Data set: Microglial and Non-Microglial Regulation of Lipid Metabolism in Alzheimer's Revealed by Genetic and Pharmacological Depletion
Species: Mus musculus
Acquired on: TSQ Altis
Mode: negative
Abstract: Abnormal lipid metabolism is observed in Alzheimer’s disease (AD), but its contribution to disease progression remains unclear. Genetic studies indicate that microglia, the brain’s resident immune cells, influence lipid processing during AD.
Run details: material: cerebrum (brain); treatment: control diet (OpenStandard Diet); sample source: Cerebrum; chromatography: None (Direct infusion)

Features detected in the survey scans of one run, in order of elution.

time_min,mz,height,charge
0.29,958.4,1.4e5,1
0.29,960.3,1.1e5,-
0.29,520.7,9.8e4,-
0.29,874.7,9.4e4,-
0.29,952.6,9.3e4,1
0.29,817.7,8.2e4,-
0.29,504.9,8.0e4,-
0.29,672.7,7.4e4,-
0.29,962.4,7.1e4,-
0.29,961.0,6.8e4,-
0.29,583.7,6.7e4,-
0.29,730.6,6.4e4,-
0.29,951.6,6.0e4,-
0.29,733.5,5.9e4,1
0.29,698.2,5.9e4,-
0.29,934.3,5.8e4,1
0.29,663.4,5.7e4,-
0.29,956.4,5.5e4,1
0.29,719.2,5.3e4,-
0.29,581.7,5.2e4,-
0.29,629.6,4.8e4,-
0.29,965.4,4.7e4,-
0.29,870.5,4.7e4,-
0.29,661.0,4.5e4,-
0.29,972.7,4.5e4,1
0.29,912.7,4.3e4,1
0.29,624.4,4.3e4,-
0.29,910.6,4.1e4,-
0.29,950.7,3.9e4,-
0.29,855.9,3.9e4,-
0.29,970.8,3.6e4,-
0.29,975.0,3.4e4,-
0.29,851.2,3.0e4,-
0.30,561.7,1.3e5,-
0.30,722.9,9.9e4,-
0.30,549.7,8.2e4,-
0.30,577.7,6.9e4,-
0.30,732.6,6.9e4,-
0.30,582.3,5.9e4,-
0.30,743.3,5.8e4,-
0.30,860.2,5.7e4,-
0.30,634.9,5.6e4,-
0.30,938.5,5.5e4,-
0.30,599.5,5.2e4,-
0.30,919.1,4.8e4,-
0.30,580.4,4.8e4,-
0.30,695.7,4.6e4,-
0.30,645.8,4.5e4,-
0.30,634.3,4.2e4,-
0.30,653.4,3.8e4,-
0.30,949.4,3.6e4,-
0.30,981.4,3.6e4,-
0.30,936.2,3.5e4,-
0.30,990.8,3.2e4,-
0.31,537.7,1.4e5,-
0.31,647.5,7.9e4,-
0.31,571.7,7.1e4,-
0.31,631.8,6.7e4,-
0.31,570.9,6.6e4,-
0.31,986.3,6.5e4,-
0.31,854.6,6.3e4,1
0.31,627.8,5.6e4,-
0.31,802.9,5.5e4,1
0.31,622.8,5.3e4,-
0.31,688.9,5.2e4,-
0.31,661.5,5.1e4,-
0.31,642.9,5.0e4,-
0.31,616.9,4.9e4,-
0.31,641.5,4.7e4,-
0.31,765.1,4.5e4,-
0.31,984.6,4.3e4,-
0.31,509.2,4.0e4,-
0.31,691.0,3.9e4,-
0.31,593.5,3.9e4,-
0.31,569.5,3.7e4,-
0.31,980.5,3.5e4,-
0.32,706.4,1.5e5,1
0.32,500.9,1.1e5,-
0.32,703.2,9.5e4,-
0.32,601.5,9.2e4,-
0.32,553.8,8.0e4,-
0.32,501.7,8.0e4,-
0.32,681.5,7.6e4,-
0.32,552.8,7.4e4,-
0.32,704.4,7.2e4,-
0.32,657.6,6.9e4,-
0.32,655.0,6.4e4,-
0.32,590.5,5.8e4,-
0.32,941.5,5.4e4,1
0.32,679.1,5.1e4,-
0.32,697.6,5.0e4,-
0.32,650.7,4.8e4,-
0.32,909.7,4.6e4,-
0.32,738.0,3.7e4,-
0.32,932.5,3.7e4,-
0.33,771.2,9.1e4,1
0.33,785.0,8.2e4,-
0.33,638.2,8.1e4,1
0.33,698.7,7.6e4,-
0.33,602.5,7.2e4,-
0.33,683.6,6.3e4,-
0.33,508.4,5.4e4,-
0.33,507.9,4.9e4,-
0.33,633.7,4.9e4,-
0.33,951.2,3.3e4,-
0.33,958.8,3.0e4,-
0.33,516.7,1.2e5,-
0.33,812.0,7.5e4,-
0.33,987.4,6.5e4,-
0.33,607.6,5.8e4,-
0.33,689.8,5.3e4,-
0.33,670.4,5.3e4,-
0.33,585.8,5.0e4,-
0.33,953.2,4.8e4,-
0.33,923.7,4.0e4,-
0.33,618.3,3.8e4,-
0.34,730.7,8.9e4,-
0.34,724.0,8.8e4,1
0.34,550.8,8.6e4,-
0.34,737.1,7.2e4,-
0.34,843.8,6.7e4,-
0.34,526.8,6.2e4,-
0.34,671.8,6.2e4,-
0.34,527.7,5.8e4,-
0.34,875.2,5.4e4,-
0.34,615.4,5.0e4,-
0.34,607.9,4.7e4,-
0.34,589.7,4.5e4,-
0.34,842.0,3.6e4,-
0.34,983.7,3.6e4,-
0.34,994.2,3.2e4,-
0.35,660.3,8.8e4,-
0.35,655.8,8.5e4,-
0.35,529.9,7.8e4,-
0.35,659.0,7.8e4,-
0.35,603.7,7.7e4,-
0.35,584.9,7.2e4,-
0.35,936.6,6.6e4,-
0.35,877.3,6.5e4,-
0.35,590.9,6.5e4,-
0.35,668.5,6.3e4,-
0.35,653.0,5.8e4,-
0.35,952.6,5.7e4,-
0.35,931.8,4.6e4,1
0.35,927.6,4.5e4,-
0.35,991.7,3.8e4,-
0.35,884.9,3.7e4,-
0.35,993.7,3.7e4,1
0.35,654.5,3.5e4,-
0.36,540.7,2.7e5,-
0.36,556.7,1.6e5,-
0.36,555.6,1.2e5,-
0.36,726.2,1.2e5,-
0.36,618.8,8.1e4,-
0.36,667.6,7.5e4,-
0.36,666.0,7.5e4,-
0.36,714.5,6.8e4,-
0.36,721.5,6.7e4,-
0.36,604.8,6.3e4,-
0.36,715.7,6.0e4,-
0.36,826.7,5.8e4,-
0.36,653.9,5.5e4,-
0.36,657.5,5.4e4,-
0.36,662.5,5.3e4,-
0.36,898.7,4.6e4,-
0.36,939.5,4.3e4,-
0.36,608.4,4.1e4,-
0.36,949.3,4.0e4,-
0.37,547.7,1.3e5,-
0.37,810.4,1.0e5,-
0.37,651.2,8.5e4,1
0.37,704.0,7.8e4,-
0.37,659.5,7.3e4,-
0.37,867.4,7.3e4,-
0.37,869.5,6.8e4,-
0.37,535.7,6.6e4,-
0.37,650.4,6.5e4,-
0.37,865.3,6.1e4,-
0.37,862.2,6.1e4,-
0.37,669.8,6.0e4,-
0.37,873.5,5.9e4,-
0.37,707.6,5.7e4,-
0.37,612.8,5.5e4,-
0.37,940.6,5.4e4,-
0.37,594.5,5.2e4,1
0.37,915.1,4.7e4,-
0.37,929.6,4.7e4,1
0.37,995.2,4.6e4,-
0.37,616.3,3.9e4,-
0.37,597.6,3.9e4,-
0.37,928.0,3.7e4,-
0.37,988.1,3.6e4,1
0.37,641.7,3.5e4,-
0.38,808.6,1.4e5,-
0.38,863.6,1.4e5,-
0.38,805.6,1.3e5,-
0.38,758.7,7.4e4,1
0.38,868.6,6.9e4,-
0.38,963.5,6.6e4,-
0.38,637.0,6.4e4,-
